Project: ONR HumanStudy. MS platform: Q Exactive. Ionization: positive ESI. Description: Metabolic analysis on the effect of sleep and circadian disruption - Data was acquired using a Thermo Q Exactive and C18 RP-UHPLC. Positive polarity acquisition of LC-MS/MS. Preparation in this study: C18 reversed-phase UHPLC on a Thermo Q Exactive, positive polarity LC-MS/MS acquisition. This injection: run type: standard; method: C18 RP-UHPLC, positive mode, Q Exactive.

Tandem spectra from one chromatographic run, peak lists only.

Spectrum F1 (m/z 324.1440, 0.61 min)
84.960[0.07]
164.109[0.44]
166.900[0.07]
192.105[0.08]
216.104[0.11]
234.116[1.00]
235.118[0.09]
262.144[0.52]
263.150[0.07]
272.880[0.09]
274.887[0.08]
274.914[0.33]
280.158[0.25]
284.893[0.58]
301.869[0.07]
301.902[0.13]
302.903[0.66]
324.147[0.24]

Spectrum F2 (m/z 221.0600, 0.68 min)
107.060[0.01]
108.068[0.04]
111.968[0.01]
139.963[0.01]
157.973[0.01]
159.079[0.01]
169.064[0.01]
170.071[0.01]
174.985[0.01]
176.981[0.01]
185.082[0.15]
186.090[0.47]
187.093[0.05]
198.019[0.01]
199.996[0.01]
221.059[1.00]

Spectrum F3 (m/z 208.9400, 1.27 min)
64.017[0.08]
84.960[1.00]
102.970[0.22]
120.982[0.07]
123.975[0.09]
125.987[0.14]
143.997[0.36]
151.041[0.12]
162.009[0.08]
167.979[0.12]
174.987[0.12]
184.969[0.82]
185.928[0.16]
185.974[0.09]
186.923[0.08]
186.968[0.45]
203.938[0.37]
204.978[0.08]

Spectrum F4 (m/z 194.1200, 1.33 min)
72.937[0.12]
84.960[0.07]
89.060[0.16]
108.961[0.17]
109.959[0.98]
111.968[0.08]
113.964[1.00]
125.964[0.08]
131.951[0.08]
131.974[0.51]
135.044[0.22]
141.972[0.14]
149.962[0.13]
153.948[0.26]
170.973[0.18]
171.959[0.20]
172.977[0.13]
194.117[0.42]

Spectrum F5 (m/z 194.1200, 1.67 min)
58.065[0.04]
72.937[0.09]
89.060[0.07]
108.961[0.10]
109.959[0.51]
111.968[0.05]
113.964[1.00]
125.964[0.05]
131.952[0.04]
131.974[0.50]
135.044[0.09]
141.970[0.06]
149.961[0.08]
153.948[0.13]
170.973[0.10]
171.958[0.12]
172.977[0.08]
194.117[0.22]

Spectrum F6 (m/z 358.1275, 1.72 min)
58.066[0.05]
73.900[0.03]
77.908[0.03]
147.057[0.04]
211.099[1.00]
212.106[0.14]
285.100[0.05]
286.111[0.19]
314.137[0.43]
315.146[0.14]
318.792[0.04]
336.806[0.05]

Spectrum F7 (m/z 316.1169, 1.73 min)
66.078[0.05]
84.960[0.16]
140.836[0.08]
193.830[0.10]
198.094[0.31]
215.903[0.06]
232.930[0.10]
240.102[0.86]
252.896[0.10]
272.098[0.11]
272.127[1.00]
273.107[0.07]
273.135[0.31]
290.107[0.14]
293.866[0.10]
294.872[0.39]

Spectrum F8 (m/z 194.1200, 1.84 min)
72.937[0.11]
84.960[0.04]
89.060[0.07]
108.961[0.08]
109.959[0.49]
111.968[0.05]
113.964[1.00]
125.964[0.04]
131.952[0.04]
131.974[0.51]
135.044[0.10]
141.970[0.05]
149.961[0.07]
153.948[0.11]
170.973[0.08]
171.959[0.10]
172.977[0.06]
194.117[0.19]

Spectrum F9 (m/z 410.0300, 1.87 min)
86.896[0.05]
105.973[0.06]
203.014[0.23]
212.879[0.07]
277.055[0.07]
295.062[0.21]
297.063[0.08]
305.044[1.00]
306.051[0.12]
307.049[0.39]
343.015[0.07]
359.024[0.07]
361.025[0.10]
369.007[0.93]
370.015[0.13]
371.013[0.36]
387.028[0.09]
394.003[0.09]

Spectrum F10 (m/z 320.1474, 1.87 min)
75.034[0.06]
84.960[0.10]
195.924[0.07]
228.915[0.10]
230.120[0.08]
245.258[0.07]
248.130[0.29]
249.134[0.08]
256.844[0.08]
256.910[0.24]
274.854[0.12]
276.159[1.00]
277.167[0.26]

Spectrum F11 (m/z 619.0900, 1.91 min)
203.011[0.04]
213.114[0.04]
214.121[0.21]
277.050[0.47]
278.056[0.06]
279.048[0.16]
293.049[0.02]
295.061[0.61]
296.063[0.09]
297.059[0.21]
341.012[0.66]
342.015[0.11]
343.010[0.23]
358.962[0.03]
359.023[1.00]
360.026[0.15]
361.021[0.39]
382.041[0.04]

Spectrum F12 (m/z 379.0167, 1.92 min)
108.044[0.18]
140.016[0.28]
156.011[0.18]
179.988[0.09]
196.017[1.00]
197.022[0.09]
224.012[0.20]
228.006[0.27]
287.058[0.26]
289.078[0.10]
301.037[0.17]
303.054[0.14]
335.026[0.39]
336.033[0.09]
351.020[0.83]
352.023[0.19]
369.031[0.13]
379.015[0.40]

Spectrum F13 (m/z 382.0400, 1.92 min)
106.052[0.62]
213.116[0.13]
213.962[0.18]
214.121[0.31]
277.050[0.59]
279.048[0.22]
295.060[0.73]
296.063[0.14]
297.059[0.31]
324.949[0.15]
341.012[0.59]
342.020[0.10]
343.016[0.19]
359.023[1.00]
360.025[0.20]
360.977[0.54]
361.027[0.36]
365.983[0.11]

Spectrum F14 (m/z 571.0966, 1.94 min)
146.069[0.04]
226.025[0.02]
293.013[0.16]
294.015[0.02]
295.009[0.01]
301.040[0.05]
301.072[1.00]
302.075[0.16]
303.075[0.03]

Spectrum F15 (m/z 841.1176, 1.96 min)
146.070[0.02]
292.983[0.01]
293.013[0.39]
294.015[0.05]
295.012[0.01]
301.024[0.03]
301.039[0.05]
301.072[1.00]
302.074[0.14]
303.075[0.03]

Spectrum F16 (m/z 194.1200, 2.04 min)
72.937[0.10]
89.060[0.05]
90.948[0.03]
108.961[0.07]
109.959[0.39]
111.968[0.07]
113.964[1.00]
125.964[0.03]
131.952[0.03]
131.974[0.49]
135.044[0.07]
141.970[0.04]
149.961[0.05]
153.948[0.11]
170.973[0.07]
171.959[0.10]
172.977[0.06]
194.117[0.15]

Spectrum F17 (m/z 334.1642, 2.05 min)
53.907[0.04]
54.941[0.04]
91.927[0.06]
201.116[0.15]
229.109[0.67]
230.115[0.07]
275.151[0.70]
276.158[0.08]
288.845[0.05]
302.143[0.26]
303.144[0.06]
334.164[1.00]

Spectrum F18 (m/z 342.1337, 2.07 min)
58.066[0.27]
167.987[0.06]
252.105[0.34]
270.116[0.23]
298.142[1.00]
299.151[0.22]

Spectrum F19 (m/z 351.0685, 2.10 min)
57.007[0.02]
67.069[0.02]
173.094[0.25]
180.856[0.02]
205.084[0.65]
206.090[0.09]
287.108[0.02]
311.856[0.03]
351.069[1.00]

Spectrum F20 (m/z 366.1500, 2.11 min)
76.969[0.02]
90.977[0.02]
101.131[0.02]
120.858[0.02]
164.108[0.02]
192.102[1.00]
193.108[0.13]
195.956[0.02]
220.936[0.03]
259.140[0.02]
315.891[0.03]
319.242[0.02]
325.873[0.02]
343.887[0.10]

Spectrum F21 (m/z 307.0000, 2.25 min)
306.952[0.04]
306.969[0.05]
307.001[1.00]

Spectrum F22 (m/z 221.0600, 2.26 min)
107.060[0.01]
108.068[0.03]
139.963[0.01]
157.973[0.01]
159.079[0.01]
169.063[0.01]
170.071[0.01]
174.985[0.01]
176.980[0.01]
185.082[0.13]
186.090[0.43]
187.093[0.05]
199.997[0.01]
221.059[1.00]

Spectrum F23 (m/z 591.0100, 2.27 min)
307.001[1.00]
308.004[0.11]
308.998[0.24]

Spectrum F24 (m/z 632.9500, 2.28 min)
106.053[0.18]
107.060[1.00]
108.064[0.05]
185.085[0.11]
282.985[0.08]
284.983[0.15]
300.990[0.27]
302.988[0.54]
346.942[0.22]
347.949[0.08]
348.901[0.05]
348.940[0.67]
350.944[0.09]
364.953[0.31]
365.962[0.09]
366.950[0.84]
367.961[0.12]
368.948[0.15]

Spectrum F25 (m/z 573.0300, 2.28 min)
68.050[0.04]
92.050[0.06]
106.053[0.02]
108.044[0.24]
109.049[0.04]
130.004[0.01]
132.015[0.02]
140.018[0.01]
156.011[1.00]
157.015[0.17]
158.009[0.21]
285.020[0.11]
286.023[0.10]
286.988[0.03]
287.017[0.51]
288.019[0.10]
289.013[0.08]
440.285[0.01]

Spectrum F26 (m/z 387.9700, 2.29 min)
86.061[0.06]
103.062[0.05]
103.088[0.07]
107.060[1.00]
185.085[0.08]
186.995[0.05]
282.980[0.11]
284.982[0.06]
299.064[0.04]
300.990[0.40]
301.998[0.06]
302.988[0.30]
346.942[0.36]
347.949[0.05]
348.940[0.29]
364.953[0.52]
365.963[0.08]
366.950[0.41]

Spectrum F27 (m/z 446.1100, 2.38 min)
91.058[0.10]
173.956[0.05]
258.303[0.06]
282.909[0.08]
286.133[0.11]
446.106[1.00]

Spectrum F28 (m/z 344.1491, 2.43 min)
102.086[0.06]
102.092[0.29]
147.826[0.07]
194.943[0.06]
198.093[0.09]
216.009[0.05]
240.105[0.21]
253.884[0.08]
266.082[0.62]
267.088[0.07]
294.871[0.07]
298.106[0.78]
299.113[0.12]
309.857[0.06]
312.122[0.69]
313.131[0.09]
322.868[0.31]
344.149[1.00]

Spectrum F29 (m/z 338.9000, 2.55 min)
54.936[0.03]
58.066[1.00]
68.910[0.03]
179.087[0.07]
220.766[0.04]
274.867[0.06]
292.877[0.06]
294.876[0.06]
315.889[0.17]
315.951[0.05]
322.149[0.16]

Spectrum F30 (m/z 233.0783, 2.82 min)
88.022[0.17]
107.961[0.24]
113.963[0.26]
131.976[0.17]
151.950[0.29]
166.983[0.08]
168.948[0.08]
169.962[0.13]
170.915[0.12]
187.883[0.26]
188.924[0.26]
192.924[0.13]
193.134[0.15]
193.930[1.00]
210.902[0.25]
210.953[0.08]
211.942[0.88]
233.078[0.65]

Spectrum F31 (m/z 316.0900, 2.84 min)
84.960[0.02]
148.979[0.16]
150.977[0.04]
163.101[0.03]
207.975[0.02]
208.983[0.09]
222.998[0.03]
224.977[0.04]
226.896[0.02]
272.095[0.19]
275.063[0.13]
276.064[0.02]
277.064[0.03]
290.102[0.29]
293.073[1.00]
294.074[0.21]
295.072[0.51]
316.089[0.29]

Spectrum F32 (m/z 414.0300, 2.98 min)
172.087[0.18]
204.113[0.23]
235.001[0.10]
246.110[0.06]
252.019[0.10]
309.039[0.35]
310.042[0.06]
311.039[0.14]
312.026[0.05]
327.050[0.71]
328.053[0.10]
329.049[0.27]
373.002[1.00]
374.005[0.19]
375.000[0.50]
391.013[0.65]
392.015[0.12]
393.011[0.32]

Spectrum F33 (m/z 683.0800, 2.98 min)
172.087[0.08]
204.113[0.11]
235.001[0.04]
246.110[0.04]
252.019[0.06]
309.039[0.27]
310.043[0.04]
311.039[0.08]
327.051[0.54]
328.053[0.09]
329.048[0.17]
373.002[1.00]
374.005[0.16]
375.000[0.35]
391.013[0.60]
392.015[0.10]
393.011[0.20]
414.030[0.04]

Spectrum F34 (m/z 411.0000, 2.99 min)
106.065[0.17]
140.018[0.24]
213.991[0.14]
228.006[1.00]
229.011[0.11]
246.016[0.21]
287.026[0.10]
319.053[0.16]
321.031[0.11]
321.068[0.16]
335.042[0.26]
365.000[0.13]
367.021[0.54]
368.025[0.11]
383.010[0.71]
384.014[0.12]
385.055[0.10]
411.005[0.32]

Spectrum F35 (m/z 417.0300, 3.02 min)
156.013[0.03]
172.089[0.15]
204.113[0.17]
237.002[0.10]
248.904[0.13]
254.021[0.12]
266.914[0.09]
311.038[0.35]
312.043[0.09]
314.029[0.03]
329.049[0.71]
330.052[0.19]
375.000[1.00]
376.003[0.40]
377.005[0.14]
393.011[0.68]
394.012[0.25]
395.016[0.08]

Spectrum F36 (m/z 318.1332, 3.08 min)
142.007[0.11]
163.101[0.16]
164.104[0.03]
189.973[0.32]
197.892[0.03]
200.109[0.04]
215.858[0.03]
228.104[0.06]
230.202[0.03]
244.862[0.06]
253.883[0.10]
254.845[0.10]
272.091[0.52]
272.854[0.23]
273.097[0.06]
290.101[1.00]
291.104[0.21]
318.133[0.51]

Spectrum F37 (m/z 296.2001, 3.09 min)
57.071[0.03]
58.066[0.99]
91.055[0.07]
105.071[0.05]
117.071[0.03]
191.088[0.03]
204.936[0.05]
207.120[0.06]
226.958[0.08]
232.928[0.27]
233.136[0.06]
244.889[0.06]
250.938[0.12]
254.912[0.03]
254.953[0.11]
256.267[0.06]
278.194[0.07]
296.200[1.00]

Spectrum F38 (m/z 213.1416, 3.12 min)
88.076[0.27]
90.948[0.16]
129.048[0.16]
131.930[0.34]
131.976[0.12]
145.043[0.27]
148.970[0.10]
148.979[0.17]
149.941[0.85]
149.963[0.55]
150.967[0.11]
164.985[0.12]
167.971[0.28]
172.979[0.29]
190.990[0.17]
195.135[0.18]
197.113[0.11]
213.142[1.00]

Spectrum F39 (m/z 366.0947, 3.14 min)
57.071[0.02]
90.977[0.08]
106.033[0.02]
303.885[0.03]
325.872[0.03]
343.886[0.10]
366.094[1.00]

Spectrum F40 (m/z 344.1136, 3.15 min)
84.960[0.02]
194.941[0.29]
195.944[0.02]
212.954[0.15]
217.937[0.02]
217.960[0.21]
218.960[0.02]
226.896[0.02]
235.969[0.05]
253.882[0.03]
281.880[0.02]
298.075[0.06]
316.047[0.04]
316.081[1.00]
317.084[0.22]
318.088[0.02]
322.867[0.02]
344.117[0.02]

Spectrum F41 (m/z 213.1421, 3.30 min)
88.076[0.25]
90.948[0.19]
113.965[0.10]
127.969[0.15]
129.049[0.13]
131.930[0.47]
145.043[0.21]
148.978[0.26]
149.940[1.00]
149.963[0.55]
150.967[0.11]
162.994[0.10]
164.985[0.13]
167.971[0.28]
172.979[0.28]
190.987[0.29]
195.136[0.10]
213.142[0.80]

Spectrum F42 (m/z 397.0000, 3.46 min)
169.065[0.15]
180.035[0.32]
197.946[0.05]
204.032[0.97]
205.038[0.08]
206.032[0.14]
206.050[0.10]
220.027[1.00]
222.027[0.22]
256.886[0.06]
267.994[0.76]
269.996[0.18]
301.308[0.05]
336.665[0.05]
359.091[0.05]

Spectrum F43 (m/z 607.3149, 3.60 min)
91.054[0.09]
105.071[0.06]
117.071[0.06]
191.087[0.02]
233.132[0.15]
234.137[0.02]
278.160[0.04]
278.189[1.00]
279.193[0.22]
279.802[0.01]
367.379[0.01]
377.745[0.01]
524.411[0.01]

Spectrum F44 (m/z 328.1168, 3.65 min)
208.883[0.26]
226.893[0.40]
236.878[0.22]
237.912[0.06]
246.864[0.05]
254.888[0.22]
263.905[0.17]
264.846[0.03]
264.872[0.78]
265.877[0.05]
265.905[0.08]
282.076[0.09]
282.883[0.43]
284.061[0.05]
284.091[1.00]
300.085[0.93]
301.089[0.20]
302.101[0.82]

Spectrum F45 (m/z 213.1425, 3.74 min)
88.076[0.30]
90.948[0.20]
127.969[0.14]
129.049[0.12]
130.958[0.13]
131.930[0.35]
145.043[0.16]
148.970[0.20]
148.980[0.21]
149.940[1.00]
149.963[0.59]
150.966[0.20]
164.985[0.11]
167.972[0.33]
172.979[0.34]
190.988[0.21]
195.134[0.12]
213.142[0.58]

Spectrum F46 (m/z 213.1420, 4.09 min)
72.938[0.12]
88.076[0.28]
90.947[0.23]
113.965[0.11]
121.959[0.10]
127.969[0.18]
130.960[0.12]
131.930[0.41]
145.044[0.10]
148.970[0.27]
148.980[0.16]
149.940[1.00]
149.961[0.71]
150.966[0.27]
167.972[0.43]
172.977[0.45]
190.987[0.22]
213.142[0.57]

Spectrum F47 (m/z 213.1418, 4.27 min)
88.076[0.29]
90.948[0.25]
113.964[0.14]
121.959[0.11]
127.969[0.17]
129.049[0.12]
130.960[0.14]
131.930[0.38]
145.045[0.14]
148.970[0.30]
148.981[0.14]
149.940[1.00]
149.963[0.75]
150.966[0.26]
167.971[0.45]
172.977[0.50]
190.990[0.19]
213.142[0.52]

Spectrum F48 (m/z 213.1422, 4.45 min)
88.076[0.36]
90.948[0.28]
113.965[0.13]
127.969[0.18]
130.960[0.24]
131.930[0.29]
132.957[0.13]
145.043[0.22]
148.970[0.46]
148.976[0.13]
148.980[0.13]
149.940[1.00]
149.963[0.86]
150.966[0.45]
167.971[0.52]
172.977[0.48]
190.988[0.20]
213.142[0.68]

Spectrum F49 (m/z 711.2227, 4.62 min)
276.089[0.01]
298.074[0.02]
316.085[0.14]
317.088[0.02]
328.085[0.02]
334.096[0.04]
342.066[0.01]
346.096[0.03]
360.075[0.02]
370.060[0.05]
388.070[0.02]
398.091[1.00]
399.094[0.22]
400.096[0.03]
416.101[0.27]
417.105[0.06]
439.118[0.01]

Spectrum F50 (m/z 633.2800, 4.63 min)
292.115[0.07]
293.122[0.01]
319.145[0.04]
320.146[1.00]
321.149[0.22]
322.152[0.02]
338.156[0.10]
339.160[0.02]

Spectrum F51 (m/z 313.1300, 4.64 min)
212.107[0.01]
268.096[1.00]
269.099[0.11]
286.106[0.17]
287.109[0.02]

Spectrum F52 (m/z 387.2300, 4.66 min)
74.097[1.00]
75.100[0.05]
268.070[0.04]
268.096[0.75]
269.099[0.17]
286.106[0.40]
287.110[0.09]
314.137[0.14]
315.146[0.03]

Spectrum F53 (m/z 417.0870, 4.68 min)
260.870[0.01]
268.096[0.22]
269.102[0.03]
286.109[0.03]
312.124[0.02]
347.862[0.06]
366.039[0.14]
367.048[0.06]
368.045[0.03]
375.857[0.03]
376.066[0.07]
394.071[1.00]
395.074[0.23]
396.069[0.43]
398.100[0.02]
404.067[0.11]
406.069[0.02]
417.092[0.03]

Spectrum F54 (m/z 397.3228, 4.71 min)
69.045[0.03]
71.086[0.07]
85.077[0.03]
85.102[0.02]
129.056[0.03]
136.151[0.02]
144.012[0.02]
175.134[0.02]
255.001[0.02]
268.099[0.02]
285.194[0.02]
288.855[0.02]
316.086[0.05]
350.874[0.03]
379.313[1.00]
380.316[0.35]
381.314[0.02]
397.325[0.31]

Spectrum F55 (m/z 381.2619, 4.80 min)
57.070[0.02]
123.043[0.03]
171.063[0.32]
173.080[0.03]
204.046[0.03]
268.100[0.05]
286.112[0.04]
303.866[0.03]
334.900[0.04]
335.867[0.04]
341.846[0.03]
359.859[0.03]
381.261[1.00]

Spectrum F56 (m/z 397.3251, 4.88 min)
69.046[0.05]
71.086[0.01]
101.061[0.01]
111.045[0.01]
145.045[0.03]
321.329[0.01]
333.860[0.01]
334.820[0.01]
379.314[1.00]
380.316[0.39]
381.314[0.07]
397.325[0.34]

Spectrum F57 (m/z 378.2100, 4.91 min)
55.055[0.04]
57.034[0.06]
66.921[0.03]
85.065[0.07]
149.061[0.04]
162.847[0.04]
168.062[0.03]
184.065[0.04]
332.859[0.04]
336.119[1.00]
337.133[0.64]
338.114[0.18]

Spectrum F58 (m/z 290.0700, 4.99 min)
57.071[0.07]
63.942[0.06]
121.967[0.10]
133.971[0.10]
150.994[0.11]
163.019[0.10]
166.972[0.06]
203.940[0.09]
216.104[0.10]
226.898[0.06]
227.940[0.16]
244.875[0.07]
245.952[0.08]
265.045[0.10]
267.058[1.00]
267.891[0.12]
268.060[0.07]
269.061[0.38]

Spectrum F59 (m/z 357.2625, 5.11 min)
268.096[0.22]
286.110[0.07]
311.203[0.03]
357.261[1.00]

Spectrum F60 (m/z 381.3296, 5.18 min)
57.071[0.01]
69.070[0.01]
129.048[0.16]
130.052[0.01]
145.043[0.19]
185.156[0.02]
273.787[0.01]
335.867[0.03]
336.899[0.02]
343.663[0.01]
351.261[0.01]
363.325[0.06]
364.325[0.02]
365.301[0.02]
381.329[1.00]

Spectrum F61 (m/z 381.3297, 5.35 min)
95.017[0.01]
113.018[0.01]
129.048[0.19]
130.051[0.01]
131.027[0.03]
145.043[0.22]
146.046[0.01]
147.022[0.01]
347.288[0.02]
363.318[0.06]
364.320[0.02]
365.297[0.03]
366.301[0.01]
381.329[1.00]

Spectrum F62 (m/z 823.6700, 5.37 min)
50.983[0.03]
57.071[0.04]
86.097[0.48]
97.120[0.04]
146.982[0.32]
172.116[0.04]
184.073[1.00]
190.231[0.05]
227.762[0.05]
259.850[0.05]
281.722[0.05]
422.903[0.05]
640.612[0.21]

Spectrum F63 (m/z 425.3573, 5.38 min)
57.071[0.05]
67.055[0.02]
69.045[0.10]
71.086[0.03]
80.948[0.02]
85.102[0.03]
89.060[0.12]
95.016[0.16]
133.088[0.09]
184.074[0.02]
284.818[0.02]
381.334[0.05]
425.356[1.00]

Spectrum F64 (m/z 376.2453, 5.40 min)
57.070[0.01]
90.977[0.03]
184.076[0.02]
284.236[0.02]
330.239[0.06]
336.120[1.00]
337.124[0.18]
376.246[0.13]

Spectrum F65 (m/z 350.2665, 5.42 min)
57.070[0.05]
69.071[0.01]
71.086[0.04]
83.086[0.01]
85.102[0.03]
89.061[0.04]
95.086[0.01]
98.985[0.02]
133.087[0.01]
151.098[0.02]
185.156[0.03]
304.211[0.02]
304.260[0.80]
305.264[0.21]
306.272[0.01]
350.266[1.00]

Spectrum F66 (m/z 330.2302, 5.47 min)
124.087[0.04]
137.010[0.02]
153.003[0.15]
155.019[0.19]
156.021[0.02]
165.113[0.03]
171.014[1.00]
172.016[0.12]
173.014[0.04]
194.032[0.03]
207.123[0.05]
221.102[0.05]
223.118[0.08]
239.113[0.35]
240.115[0.07]
289.204[0.02]
307.211[0.17]
308.212[0.06]

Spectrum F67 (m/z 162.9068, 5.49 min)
95.061[0.33]
100.025[0.34]
105.034[0.69]
118.087[0.22]
122.072[0.26]
140.974[1.00]
146.082[0.36]
146.974[0.21]

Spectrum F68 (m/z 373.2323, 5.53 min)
57.070[0.02]
90.976[0.89]
109.101[0.02]
121.966[0.04]
123.964[0.06]
144.982[0.02]
146.980[0.04]
327.226[1.00]
328.229[0.25]
329.242[0.04]
373.233[0.23]

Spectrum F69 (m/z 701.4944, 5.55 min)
85.102[0.01]
86.097[0.01]
89.060[0.02]
90.978[0.53]
116.111[0.01]
184.076[0.12]
235.846[0.01]
267.322[0.01]
314.083[0.01]
327.191[0.05]
327.226[0.88]
328.236[0.20]
355.076[0.01]
373.189[0.05]
373.232[1.00]
374.235[0.25]
375.243[0.01]
537.320[0.01]

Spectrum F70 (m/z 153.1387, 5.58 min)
79.996[0.04]
88.004[0.30]
89.002[0.51]
90.001[0.07]
97.009[0.16]
98.007[0.30]
99.006[0.06]
100.014[0.16]
101.011[0.16]
111.020[0.09]
112.018[0.20]
113.017[0.04]
115.964[0.07]
117.959[0.11]
133.975[0.04]
135.970[0.06]
140.976[0.05]
153.139[1.00]

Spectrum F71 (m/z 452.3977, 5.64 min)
57.071[0.27]
69.071[0.04]
71.087[0.30]
83.087[0.04]
85.102[0.16]
89.061[1.00]
97.103[0.07]
133.088[0.49]
149.025[0.05]
151.098[0.04]
177.115[0.11]
239.149[0.24]
285.283[0.03]
371.170[0.04]
435.378[0.12]
436.383[0.03]
447.354[0.07]
448.363[0.03]

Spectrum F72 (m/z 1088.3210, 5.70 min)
73.047[0.39]
91.057[1.00]
167.056[0.30]
225.046[0.18]
237.079[0.72]
238.084[0.20]
239.098[0.14]
285.009[0.30]
286.014[0.13]
299.061[0.48]
300.067[0.17]
355.070[0.49]
356.071[0.26]
357.076[0.18]
359.028[0.28]
360.035[0.17]
361.029[0.09]
429.095[0.07]

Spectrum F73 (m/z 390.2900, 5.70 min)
57.070[0.19]
69.071[0.13]
71.086[0.15]
83.086[0.15]
87.045[0.04]
95.086[0.10]
97.102[0.14]
111.118[0.05]
121.102[0.04]
147.118[0.04]
149.023[1.00]
150.028[0.05]
167.036[0.05]
245.230[0.13]
263.236[0.19]
344.351[0.52]
345.359[0.14]
350.272[0.04]

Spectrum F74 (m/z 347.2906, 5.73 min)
55.055[0.03]
57.070[0.04]
81.070[0.05]
90.977[0.05]
109.102[0.05]
131.053[0.04]
174.130[0.09]
184.209[0.05]
302.247[0.07]
347.293[1.00]
